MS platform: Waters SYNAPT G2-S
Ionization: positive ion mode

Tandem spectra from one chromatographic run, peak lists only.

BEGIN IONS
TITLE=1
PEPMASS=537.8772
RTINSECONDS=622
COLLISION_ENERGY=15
122.9230 345
174.9339 400
175.1145 363
184.8911 563
200.8610 472
252.9161 309
260.0203 291
268.8522 345
284.0569 545
311.1096 436
335.3231 999
339.1449 690
340.3989 418
376.2011 345
399.2679 345
432.2758 309
433.4101 418
441.3088 436
446.7833 363
459.4416 400
500.3182 472
513.4272 836
END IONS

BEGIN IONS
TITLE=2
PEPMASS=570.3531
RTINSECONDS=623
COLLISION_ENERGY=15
184.8881 404
185.8924 298
192.0739 702
216.8377 935
227.1983 893
232.8072 446
242.8467 489
252.8744 361
271.1472 489
297.9019 595
300.2870 638
311.1235 999
312.1296 425
327.2870 489
339.8445 425
349.1823 340
367.0249 340
368.7951 574
383.1826 723
429.1706 659
430.3824 383
473.4513 404
END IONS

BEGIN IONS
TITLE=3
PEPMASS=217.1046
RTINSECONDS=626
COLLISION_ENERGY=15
115.0424 827
134.0951 586
145.0920 758
146.0986 723
150.0487 655
159.0824 896
160.1010 999
163.0623 549
163.1253 482
177.1261 655
201.0851 827
201.0975 792
201.1176 482
217.1033 551
END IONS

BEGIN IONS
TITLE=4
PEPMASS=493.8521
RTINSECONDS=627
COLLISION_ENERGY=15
123.9424 413
147.0795 258
150.9778 276
184.8910 310
193.1576 999
195.9613 534
205.8929 947
214.8453 276
216.8466 362
253.2208 413
272.1558 310
294.8974 241
301.0182 551
351.2156 327
359.1063 276
361.7805 241
408.9601 310
414.3349 276
END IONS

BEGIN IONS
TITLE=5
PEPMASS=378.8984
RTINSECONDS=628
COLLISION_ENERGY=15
135.1139 394
142.9376 421
170.1514 500
200.1458 999
268.9468 605
299.2000 526
322.1873 683
344.1270 894
END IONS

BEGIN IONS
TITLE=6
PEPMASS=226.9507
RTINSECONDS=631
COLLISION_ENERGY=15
106.0981 989
118.0653 688
119.0739 577
132.0797 653
134.0967 884
142.0831 999
146.0709 577
154.0639 730
160.1032 653
211.9800 615
213.1428 999
END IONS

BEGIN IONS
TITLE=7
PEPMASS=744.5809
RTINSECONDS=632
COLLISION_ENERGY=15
176.9942 629
184.8822 471
198.8694 326
200.9457 438
200.9711 427
252.8773 515
263.3250 370
270.9799 303
307.9294 314
312.8734 314
314.9450 370
351.1248 999
359.9185 337
453.7238 314
479.0973 303
482.6881 303
535.9118 314
547.6624 314
596.7855 326
629.3602 337
677.4326 640
728.8577 303
END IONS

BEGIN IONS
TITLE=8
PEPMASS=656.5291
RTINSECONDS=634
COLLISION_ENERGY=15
218.7498 980
232.0874 622
232.8133 999
242.9279 528
247.2547 528
270.9924 603
301.7979 773
305.3793 528
337.9615 622
445.5145 528
458.0679 716
463.9140 923
534.5092 547
557.5421 584
563.3832 698
571.4441 622
573.6752 528
599.8260 773
614.9432 584
625.1299 716
639.4767 547
639.5145 848
END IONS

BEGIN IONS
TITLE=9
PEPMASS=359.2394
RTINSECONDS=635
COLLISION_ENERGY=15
104.9921 46
106.9508 48
184.8910 56
185.1141 80
205.1113 97
209.1314 75
246.8530 48
250.1815 43
300.1703 67
359.2413 999
END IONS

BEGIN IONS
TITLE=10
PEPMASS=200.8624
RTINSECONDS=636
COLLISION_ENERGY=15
119.0601 634
130.0654 787
134.0436 424
134.0966 848
143.9745 999
148.0875 454
160.0835 606
168.0739 757
171.0200 454
186.1054 484
END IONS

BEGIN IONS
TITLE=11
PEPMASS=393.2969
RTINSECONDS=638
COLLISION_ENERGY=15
121.9558 717
127.1287 525
128.9339 500
158.0942 807
176.1719 666
190.2413 589
199.8212 628
231.8613 525
244.7991 999
273.1919 577
275.1753 512
276.3380 717
279.2612 602
297.6937 500
312.3583 602
314.7085 845
319.0099 577
326.9992 628
339.3831 743
386.6602 577
389.2515 833
393.3018 933
END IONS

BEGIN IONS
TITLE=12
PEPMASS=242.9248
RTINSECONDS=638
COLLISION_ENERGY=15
108.0794 349
124.0856 859
146.0936 511
148.0889 418
150.1014 999
161.0979 534
175.0935 465
184.0985 349
187.1266 674
187.2301 349
199.1308 581
201.0797 465
202.1341 929
203.1265 511
214.1363 488
227.1200 534
241.0874 837
END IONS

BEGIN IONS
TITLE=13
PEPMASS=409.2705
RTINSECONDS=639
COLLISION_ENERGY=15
122.9265 395
123.1259 604
160.9013 743
200.8591 558
216.2631 697
337.1552 999
351.0968 441
359.7675 372
371.2920 837
379.1676 534
391.3663 558
404.1729 534
END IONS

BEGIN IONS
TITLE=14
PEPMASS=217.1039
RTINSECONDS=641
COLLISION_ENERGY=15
105.9721 777
106.9542 888
123.8290 720
123.8347 635
131.0750 733
139.8928 577
141.8993 932
146.1099 799
148.0886 644
153.9791 577
154.0020 888
154.8666 688
164.1136 644
169.0299 999
172.9487 843
173.0817 955
174.1586 621
177.9719 733
178.9783 755
190.2427 644
205.8298 777
212.8966 866
END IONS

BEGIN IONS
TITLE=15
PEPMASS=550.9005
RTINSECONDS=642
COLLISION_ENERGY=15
135.0754 280
147.9798 402
200.8631 363
200.8674 312
233.0380 500
247.9753 475
298.3445 999
299.3220 439
325.9013 317
356.8816 317
388.2346 402
417.1064 268
429.2837 439
438.8228 463
447.2870 536
457.8374 317
485.2586 414
485.3364 317
490.6739 573
525.6935 463
544.4990 329
544.6492 427
END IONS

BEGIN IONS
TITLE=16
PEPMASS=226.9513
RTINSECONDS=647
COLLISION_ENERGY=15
119.0607 339
126.9776 999
128.0619 457
132.0448 474
133.0614 440
141.1075 339
146.0375 440
175.1252 390
185.0905 372
186.1285 288
189.1265 322
212.0960 322
212.2368 339
END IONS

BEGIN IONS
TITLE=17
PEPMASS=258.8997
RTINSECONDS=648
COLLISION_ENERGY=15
120.0794 999
144.0818 545
158.9236 515
163.1381 575
171.1021 787
227.1169 484
END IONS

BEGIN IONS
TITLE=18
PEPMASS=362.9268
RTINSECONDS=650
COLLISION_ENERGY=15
143.9704 728
153.0375 633
157.8966 761
183.1007 733
200.1691 999
210.2073 699
211.0889 566
232.0709 799
234.1309 932
242.0959 966
272.9951 932
282.1881 733
300.3139 733
318.8488 566
331.7735 500
338.6665 733
340.3682 633
348.1993 866
355.1831 666
END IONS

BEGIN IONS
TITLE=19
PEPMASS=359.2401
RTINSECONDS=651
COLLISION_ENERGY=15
117.0683 97
124.0980 69
141.9850 166
150.1625 88
182.8938 143
184.8931 69
188.8179 180
198.0705 139
222.0975 92
235.0977 125
241.1980 134
291.0194 204
321.2428 88
329.1678 92
347.2497 83
359.2405 999
END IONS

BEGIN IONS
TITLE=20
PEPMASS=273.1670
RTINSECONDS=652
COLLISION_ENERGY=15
105.0673 184
134.0994 228
136.0896 202
149.1080 166
164.9379 176
165.0734 334
174.0571 176
190.0652 193
234.2221 132
239.1021 281
243.0973 167
263.3005 123
273.1677 999
END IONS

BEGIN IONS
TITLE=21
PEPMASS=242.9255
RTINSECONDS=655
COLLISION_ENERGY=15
123.0760 488
124.0869 558
146.0822 441
148.0876 999
159.0811 588
162.1057 500
162.1289 467
185.1335 470
200.0949 580
202.1568 470
203.1018 911
END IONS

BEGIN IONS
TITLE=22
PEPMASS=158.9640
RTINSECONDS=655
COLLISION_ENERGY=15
101.9697 500
116.0594 999
135.0895 466
144.0766 466
145.0738 699
147.0793 666
END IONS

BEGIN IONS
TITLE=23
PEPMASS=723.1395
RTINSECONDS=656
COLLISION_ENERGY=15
115.0712 497
122.9261 519
174.9386 500
178.8610 384
184.8852 403
294.8977 346
311.0043 596
312.9846 903
313.9330 615
316.7619 461
350.8585 365
356.7574 461
384.8490 384
418.2466 864
475.0737 384
519.0900 500
520.8448 519
524.8370 384
548.3328 442
581.8195 480
631.3625 999
708.0280 423
END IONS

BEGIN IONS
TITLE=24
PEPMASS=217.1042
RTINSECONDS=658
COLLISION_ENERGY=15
105.0697 999
113.1225 553
123.0694 320
132.0950 271
134.0832 281
135.1796 262
150.0425 262
152.8514 369
157.0454 330
161.1880 320
163.0320 310
163.1074 320
163.8785 349
165.0921 262
178.0961 427
182.0969 378
183.2263 262
184.1105 310
186.9360 291
195.1362 271
213.9739 291
214.9034 330
END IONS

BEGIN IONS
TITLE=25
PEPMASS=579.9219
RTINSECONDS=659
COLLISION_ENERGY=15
106.9513 999
132.9882 158
184.8880 209
242.9242 202
242.9324 193
248.8715 221
283.9572 202
286.8486 164
293.9958 158
311.2221 240
353.7209 139
377.1320 139
387.6608 133
394.3115 297
417.4176 139
472.1488 126
475.6838 126
485.0578 126
489.9655 228
513.3845 164
546.3753 139
572.3549 139
END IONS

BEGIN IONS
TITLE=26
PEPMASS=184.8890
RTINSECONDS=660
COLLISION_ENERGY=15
122.0814 999
123.0741 768
131.0571 845
144.0805 576
183.0866 615
END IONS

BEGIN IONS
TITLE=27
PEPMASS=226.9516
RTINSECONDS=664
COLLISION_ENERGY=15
119.0701 375
146.0834 999
159.0935 375
171.0992 350
172.0875 699
185.0785 699
185.1023 568
187.0999 450
214.0886 375
END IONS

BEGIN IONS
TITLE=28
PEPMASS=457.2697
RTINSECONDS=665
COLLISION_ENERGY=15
104.9532 717
116.8905 527
164.9212 999
205.1051 638
242.8541 637
252.8755 583
292.0775 444
325.3274 527
344.7899 722
371.2473 500
390.0859 555
425.3346 444
END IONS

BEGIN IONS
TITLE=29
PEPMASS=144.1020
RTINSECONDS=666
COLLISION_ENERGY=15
103.8523 382
103.9570 367
104.8686 661
105.9550 500
106.8549 500
108.0601 353
108.9855 309
111.9755 279
113.9174 779
118.8385 426
120.0542 235
122.8531 334
123.9154 426
129.0104 279
130.0636 279
130.9645 258
130.9694 221
131.0112 543
133.9966 382
138.1794 338
139.1316 349
144.1036 999
END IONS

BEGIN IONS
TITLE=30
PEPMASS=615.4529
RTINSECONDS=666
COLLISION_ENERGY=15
133.0844 474
158.9660 491
258.8264 474
270.8484 779
287.9034 559
333.1891 564
347.7590 576
402.8432 542
402.9896 491
406.7400 999
413.4218 525
414.8316 559
430.5186 525
434.7922 474
456.8641 677
459.1951 525
517.1343 491
524.2823 779
574.0530 474
585.8953 457
602.4689 643
606.9373 999
END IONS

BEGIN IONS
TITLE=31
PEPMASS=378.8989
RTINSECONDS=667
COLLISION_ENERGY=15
122.1032 680
136.0238 461
144.0071 943
153.1460 483
184.8856 262
184.8910 999
199.0752 417
230.9781 329
233.0396 483
241.1491 483
276.8362 439
326.8256 417
328.8037 746
330.9797 680
335.2193 746
END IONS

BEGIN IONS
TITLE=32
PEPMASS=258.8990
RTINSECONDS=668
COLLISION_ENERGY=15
120.0783 357
121.0920 999
125.0722 736
133.1000 404
139.1213 714
147.0999 785
158.0851 357
160.1112 404
175.1159 571
178.0993 880
185.1071 404
187.1208 666
199.0964 357
203.1049 738
243.1483 404
246.1067 452
END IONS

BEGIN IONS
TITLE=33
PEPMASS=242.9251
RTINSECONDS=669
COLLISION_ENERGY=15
102.9338 589
107.8757 600
108.1294 731
119.0587 678
124.0880 731
130.9180 606
135.8336 659
136.1680 624
153.0326 785
158.1329 624
162.8788 874
166.1582 660
167.0101 714
170.1302 999
189.7715 678
204.0716 839
206.9120 767
214.0738 749
225.9818 660
229.0838 785
235.2588 642
237.1918 589
END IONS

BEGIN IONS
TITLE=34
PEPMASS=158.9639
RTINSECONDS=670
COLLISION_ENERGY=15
107.0598 999
119.0602 725
131.0846 727
136.0183 424
144.0665 545
151.0797 515
END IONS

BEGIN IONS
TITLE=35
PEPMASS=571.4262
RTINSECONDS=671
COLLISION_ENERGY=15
141.9001 714
150.9772 476
164.8583 428
181.1815 428
218.9218 523
221.1425 571
234.8907 666
247.1903 428
254.9138 547
270.8553 737
270.9716 761
282.7180 642
283.1766 452
315.1419 571
324.9002 571
344.0330 666
354.9264 500
369.7664 666
370.2667 618
388.8173 452
404.0840 999
444.5231 856
END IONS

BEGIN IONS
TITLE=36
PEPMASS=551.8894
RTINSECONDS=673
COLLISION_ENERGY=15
144.9275 394
172.1414 788
176.9838 578
236.9706 526
253.0157 578
290.0167 368
294.8578 394
299.3473 683
315.1179 421
343.1380 762
353.7720 447
354.1240 999
357.2372 421
358.7357 394
359.1317 789
383.1487 421
440.8870 578
END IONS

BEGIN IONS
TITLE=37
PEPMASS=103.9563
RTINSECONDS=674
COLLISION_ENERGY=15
100.1698 999
100.1854 846
101.6988 993
101.7039 602
101.9634 681
END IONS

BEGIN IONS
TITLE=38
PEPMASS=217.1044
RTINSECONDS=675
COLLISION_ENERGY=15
111.0752 350
117.0443 874
118.0632 464
122.0630 375
132.1226 423
136.0861 475
159.0901 649
175.0323 549
175.0960 450
177.0475 500
194.1301 999
END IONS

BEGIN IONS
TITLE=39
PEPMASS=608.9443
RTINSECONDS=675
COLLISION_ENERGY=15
147.0534 599
158.9209 738
158.9667 429
201.8631 584
254.8718 492
281.0555 522
283.2808 446
327.7003 446
355.0683 462
355.0757 445
357.0715 752
380.7254 738
399.4310 860
400.9796 611
400.9889 419
401.9877 553
404.8324 999
432.3235 584
448.0078 476
551.6021 522
564.4805 522
585.6120 645
END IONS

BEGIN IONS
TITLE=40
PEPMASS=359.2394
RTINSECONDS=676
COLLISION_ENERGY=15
132.0108 77
152.0796 140
186.9149 92
211.0599 87
286.2043 82
315.2080 135
355.7692 145
359.2377 999
END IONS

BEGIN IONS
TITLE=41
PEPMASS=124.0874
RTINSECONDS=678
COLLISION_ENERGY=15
105.0883 305
107.0866 527
109.9397 999
110.0997 402
110.9290 361
111.1341 222
111.9557 333
113.1218 305
118.9196 347
119.9445 680
121.1536 888
124.0887 994
END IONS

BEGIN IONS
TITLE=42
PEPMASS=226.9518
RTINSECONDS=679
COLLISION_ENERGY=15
106.0645 312
107.0696 999
115.0533 541
117.0584 666
130.0616 479
131.0623 708
132.1038 291
144.0754 579
171.0998 437
184.8882 333
188.1192 375
194.0905 479
198.0959 395
200.0466 312
212.0950 479
END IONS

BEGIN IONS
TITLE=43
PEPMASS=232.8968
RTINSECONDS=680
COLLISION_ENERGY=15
104.0716 326
107.0128 326
128.0605 326
136.0874 413
149.1085 673
150.0704 387
164.1152 500
172.0969 348
174.1279 717
175.1312 999
189.0685 348
191.0959 326
215.1568 326
END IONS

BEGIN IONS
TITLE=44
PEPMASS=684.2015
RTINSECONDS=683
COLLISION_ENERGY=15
147.0667 173
207.0336 196
208.0311 142
221.0836 420
222.0888 69
266.9985 291
281.0521 146
341.0170 999
342.0166 240
343.0159 159
344.0095 104
355.0623 149
355.0711 270
356.0677 140
359.0273 91
400.9854 64
401.9776 72
429.0866 541
430.0833 186
430.0938 69
454.0769 65
684.1985 217
END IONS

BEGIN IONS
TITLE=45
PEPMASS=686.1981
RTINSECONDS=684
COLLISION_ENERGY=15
147.0655 680
149.0464 461
207.0298 318
207.0364 506
221.0857 377
281.0495 465
283.0484 484
306.9352 350
341.0118 395
341.0218 566
342.0198 848
343.0193 573
356.0688 318
357.0645 343
357.0711 582
357.3902 238
429.0903 346
430.0938 361
431.0860 999
489.0506 227
686.1898 248
686.2017 255
END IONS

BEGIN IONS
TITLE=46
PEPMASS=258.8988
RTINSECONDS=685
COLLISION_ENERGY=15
132.0815 555
158.0609 511
160.9207 396
161.1176 461
188.1447 488
189.0916 999
198.1307 422
200.1026 311
200.1116 377
211.0948 311
214.1588 599
217.0874 444
218.1497 377
230.0755 400
243.1624 311
END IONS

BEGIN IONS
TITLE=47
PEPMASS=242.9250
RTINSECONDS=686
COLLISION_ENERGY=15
100.9837 526
123.9552 545
124.8393 672
150.1641 672
161.8483 745
167.2114 672
173.7946 672
174.8719 618
183.1417 818
185.0993 509
185.1231 563
190.1338 726
199.1407 563
200.2000 926
203.7814 545
214.0056 545
218.2756 763
218.9101 999
222.2462 818
222.9434 581
229.1051 745
232.0626 509
END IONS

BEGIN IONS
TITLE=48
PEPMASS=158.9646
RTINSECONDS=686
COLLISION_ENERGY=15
130.0659 605
135.1429 368
137.1430 394
143.0592 525
143.0724 421
145.0802 999
150.8729 789
151.0733 447
END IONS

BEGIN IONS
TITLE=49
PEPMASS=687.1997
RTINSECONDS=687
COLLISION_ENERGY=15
106.9488 261
147.0648 284
207.0295 343
207.0347 256
210.0294 233
223.0804 247
232.8973 284
266.9985 317
281.0502 336
300.3764 289
310.2186 266
341.0176 336
343.0138 773
344.0175 252
355.0706 457
357.0649 337
431.0900 999
431.0991 272
432.0883 359
476.9978 215
561.0874 224
565.7603 205
END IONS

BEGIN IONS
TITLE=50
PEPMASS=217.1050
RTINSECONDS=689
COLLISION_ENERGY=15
101.8515 548
104.0986 704
118.9601 902
126.0863 774
130.9804 596
147.8325 693
153.8257 902
156.8611 999
156.8721 677
158.1273 467
161.9970 483
172.1678 790
173.8904 983
179.0222 886
179.1053 467
180.0458 580
182.0743 516
191.8551 483
197.1257 580
204.9413 660
211.1144 467
217.1050 660
END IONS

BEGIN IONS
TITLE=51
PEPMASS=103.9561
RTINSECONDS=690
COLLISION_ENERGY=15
103.1985 999
END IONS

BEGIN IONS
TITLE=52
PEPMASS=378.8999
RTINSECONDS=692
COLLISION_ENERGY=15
131.0740 463
146.9485 366
184.8897 487
200.8653 999
228.8759 414
239.1223 390
268.1821 390
304.1547 634
311.1257 341
END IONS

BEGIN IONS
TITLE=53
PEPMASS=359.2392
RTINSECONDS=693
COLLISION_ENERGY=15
119.0844 68
139.9183 72
147.1176 108
158.8933 86
158.9708 99
182.1595 95
195.9079 72
268.3029 131
314.1379 126
318.1869 117
319.0806 77
321.2221 95
343.2537 99
359.2388 999
END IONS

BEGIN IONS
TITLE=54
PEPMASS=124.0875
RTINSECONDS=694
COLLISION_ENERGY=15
101.9104 222
102.0540 205
104.0584 131
105.1080 177
105.1443 224
106.0420 183
108.1426 318
108.9605 140
110.0697 280
110.8907 140
112.8709 308
113.1443 196
114.9284 271
118.8522 187
119.1551 271
121.9825 177
124.0852 999
END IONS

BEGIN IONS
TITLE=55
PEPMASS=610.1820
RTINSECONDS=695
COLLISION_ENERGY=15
147.0660 210
149.0471 68
221.0846 457
222.0865 77
223.0825 63
266.9993 703
268.0028 125
268.9966 78
281.0512 544
282.0525 196
283.0536 53
285.0102 81
326.9688 69
327.9644 60
355.0710 999
356.0685 295
357.0648 279
384.9519 64
400.9852 137
401.9824 70
415.0367 80
610.1838 68
END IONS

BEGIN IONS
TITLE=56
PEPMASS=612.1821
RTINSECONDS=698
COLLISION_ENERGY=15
147.0650 274
149.0448 226
207.0341 176
221.0834 450
222.0853 385
223.0829 203
266.9997 999
267.9994 189
268.0060 292
268.9963 251
281.0504 703
282.0514 392
283.0486 333
355.0690 900
356.0679 728
356.0792 198
357.0637 827
357.0716 409
358.0658 282
400.9811 207
401.9858 286
402.9866 220
END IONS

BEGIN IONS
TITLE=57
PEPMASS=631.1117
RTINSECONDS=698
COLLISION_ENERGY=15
106.9501 223
122.9271 177
207.2159 187
226.2581 166
226.9424 135
232.8119 156
242.0780 213
258.8977 197
333.6848 140
351.1820 161
366.2343 307
368.1334 166
425.9476 171
436.1397 275
451.5314 145
473.6908 151
498.1128 156
554.6523 177
574.3347 151
594.8849 229
624.1871 166
631.1099 999
END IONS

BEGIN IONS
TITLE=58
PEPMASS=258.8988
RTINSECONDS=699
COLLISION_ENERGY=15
113.0684 519
115.0547 355
132.0798 360
160.0633 559
160.0901 379
161.1139 340
174.1106 679
175.0959 999
196.0863 400
203.0470 380
203.0828 579
218.1584 501
218.1658 898
220.1036 759
232.7771 420
241.0735 420
242.1290 420
END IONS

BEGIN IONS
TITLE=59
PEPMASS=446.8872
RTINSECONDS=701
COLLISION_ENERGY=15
149.0244 500
158.9638 312
165.1651 999
174.9416 749
202.9833 312
209.1942 312
213.0102 458
216.8352 707
263.9745 707
278.1746 624
327.9681 707
352.0992 437
369.2973 395
383.1229 478
413.2704 312
END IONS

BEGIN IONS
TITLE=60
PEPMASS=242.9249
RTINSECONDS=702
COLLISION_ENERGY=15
107.0599 493
111.1349 795
112.0574 397
129.0185 361
129.0930 361
143.9992 397
146.1093 445
155.8198 999
159.9257 493
169.8786 421
171.8967 470
186.0609 385
187.8828 554
189.1940 397
191.9316 601
196.9417 409
197.1072 795
200.9829 795
218.8661 770
219.0985 493
231.9809 445
237.0996 518
END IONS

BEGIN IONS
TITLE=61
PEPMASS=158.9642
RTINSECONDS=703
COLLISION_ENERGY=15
106.0630 459
115.0561 459
143.0616 405
146.0890 999
157.0873 702
END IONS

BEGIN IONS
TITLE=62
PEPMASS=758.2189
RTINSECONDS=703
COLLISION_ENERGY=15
147.0655 650
149.0631 217
149.9551 223
158.9611 223
182.0153 355
207.0338 999
221.0871 295
223.0825 475
281.0515 891
282.0503 488
305.9870 331
326.9664 329
341.0142 319
341.0210 600
342.0140 770
401.0946 253
413.2424 235
503.1116 280
526.8558 217
526.9172 277
558.0289 319
616.6479 307
END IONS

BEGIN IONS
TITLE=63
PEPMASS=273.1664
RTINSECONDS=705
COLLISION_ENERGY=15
120.0770 159
149.0732 387
149.0814 216
156.0837 351
172.1054 205
173.1118 409
174.1034 193
202.1340 250
232.1440 193
273.1690 999
END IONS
